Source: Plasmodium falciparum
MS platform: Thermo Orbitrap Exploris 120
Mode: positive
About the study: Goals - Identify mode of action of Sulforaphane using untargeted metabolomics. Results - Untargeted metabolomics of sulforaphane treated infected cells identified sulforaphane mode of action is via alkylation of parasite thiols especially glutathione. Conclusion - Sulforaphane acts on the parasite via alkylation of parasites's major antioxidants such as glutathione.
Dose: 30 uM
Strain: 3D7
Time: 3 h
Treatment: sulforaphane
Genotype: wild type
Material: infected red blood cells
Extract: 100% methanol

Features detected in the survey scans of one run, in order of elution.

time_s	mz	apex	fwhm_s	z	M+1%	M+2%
449	472.176	4.5e5	37	-	-	-
450	661.334	3.1e5	12	-	-	-
450	493.244	2.9e5	17	-	-	-
450	98.060	2.3e5	8	-	-	-
450	389.812	2.3e5	28	-	-	-
451	453.377	2.5e5	32	-	-	-
452	227.168	3.3e5	34	-	-	-
452	419.295	3.3e5	26	-	-	-
453	239.098	1.4e6	12	-	-	-
453	581.297	1.1e6	15	1	28	-
453	212.089	5.5e5	19	-	-	-
453	340.246	5.4e5	28	-	-	-
453	550.751	4.9e5	15	-	-	-
453	352.165	4.8e5	11	-	-	-
453	582.325	4.0e5	12	-	-	-
453	538.163	3.1e5	20	-	-	-
453	173.092	3.0e5	15	-	-	-
454	612.182	7.3e5	35	-	-	-
454	239.095	5.3e5	16	-	-	-
454	537.166	5.1e5	26	-	-	-
454	279.093	3.5e5	19	-	-	-
454	269.080	2.9e5	17	-	-	-
455	611.185	1.1e6	289	-	-	-
455	272.233	4.6e5	78	-	-	-
455	687.201	2.8e5	33	-	-	-
455	566.428	2.6e5	14	-	-	-
456	225.098	1.5e6	16	-	-	-
456	114.066	9.0e5	12	-	-	-
456	84.510	8.9e5	25	-	-	-
456	698.526	7.2e5	37	-	-	-
456	348.773	7.1e5	52	2	54	-
456	1026.716	5.1e5	34	1	57	-
456	286.176	4.3e5	15	-	-	-
456	568.159	2.4e5	14	-	-	-
456	223.093	2.4e5	10	-	-	-
456	246.145	2.2e5	12	-	-	-
457	229.182	3.6e5	71	-	-	-
458	186.124	6.9e5	113	-	-	-
458	90.055	2.8e5	17	-	-	-
458	484.244	2.3e5	14	-	-	-
459	477.182	3.1e5	9	-	-	-
459	276.144	2.5e5	27	-	-	-
459	212.089	4.6e5	8	-	-	-
459	532.254	4.2e5	17	-	-	-
459	219.098	3.7e5	22	-	-	-
459	435.332	2.5e5	27	-	-	-
459	769.558	2.2e5	5	-	-	-
460	409.212	9.6e5	69	-	-	-
460	253.085	6.8e5	16	-	-	-
460	477.227	3.9e5	12	-	-	-
460	213.094	3.8e5	9	-	-	-
460	671.795	2.7e5	16	-	-	-
460	501.183	2.5e5	6	-	-	-
461	998.685	9.9e5	43	-	-	-
461	294.155	9.0e5	16	-	-	-
461	710.275	6.4e5	34	-	-	-
461	679.550	5.6e5	42	1	47	-
461	340.273	5.2e5	27	-	-	-
461	972.669	4.6e5	32	-	-	-
461	231.134	3.9e5	40	-	-	-
461	243.170	3.2e5	17	-	-	-
461	453.316	3.2e5	8	-	-	-
462	129.102	3.5e5	89	-	-	-
463	212.102	5.0e5	33	-	-	-
463	360.180	2.7e5	16	-	-	-
463	629.289	2.5e5	16	-	-	-
464	893.395	7.1e5	9	1	39	-
464	381.177	3.9e5	16	-	-	-
464	370.209	3.4e5	20	-	-	-
465	88.076	8.2e5	113	-	-	-
465	999.687	6.4e5	47	-	-	-
465	804.349	5.8e5	20	1	59	-
465	327.206	5.7e5	43	-	-	-
465	923.901	3.7e5	14	-	-	-
465	239.091	3.6e5	18	-	-	-
465	836.616	2.4e5	6	-	-	-
465	855.351	2.4e5	8	-	-	-
466	399.188	7.8e5	15	-	-	-
466	212.088	4.6e5	5	-	-	-
466	491.184	3.3e5	14	-	-	-
466	170.140	2.5e5	25	-	-	-
467	628.286	7.5e5	18	-	-	-
467	452.322	5.3e5	109	-	-	-
467	331.254	2.6e5	7	-	-	-
468	419.204	6.9e5	19	-	-	-
468	804.851	5.4e5	18	-	-	-
468	245.186	4.8e5	54	-	-	-
468	72.811	2.8e5	15	-	-	-
468	790.844	2.8e5	15	-	-	-
468	329.182	2.5e5	11	-	-	-
468	262.091	2.3e5	36	-	-	-
469	214.099	5.3e5	95	-	-	-
469	212.089	4.8e5	21	-	-	-
469	543.161	4.7e5	15	-	-	-
469	312.265	3.1e5	26	-	-	-
469	213.094	3.9e5	10	-	-	-
470	276.101	1.5e6	15	-	-	-
470	244.112	8.6e5	15	-	-	-
470	923.398	4.5e5	17	-	-	-
470	880.383	3.4e5	12	-	-	-
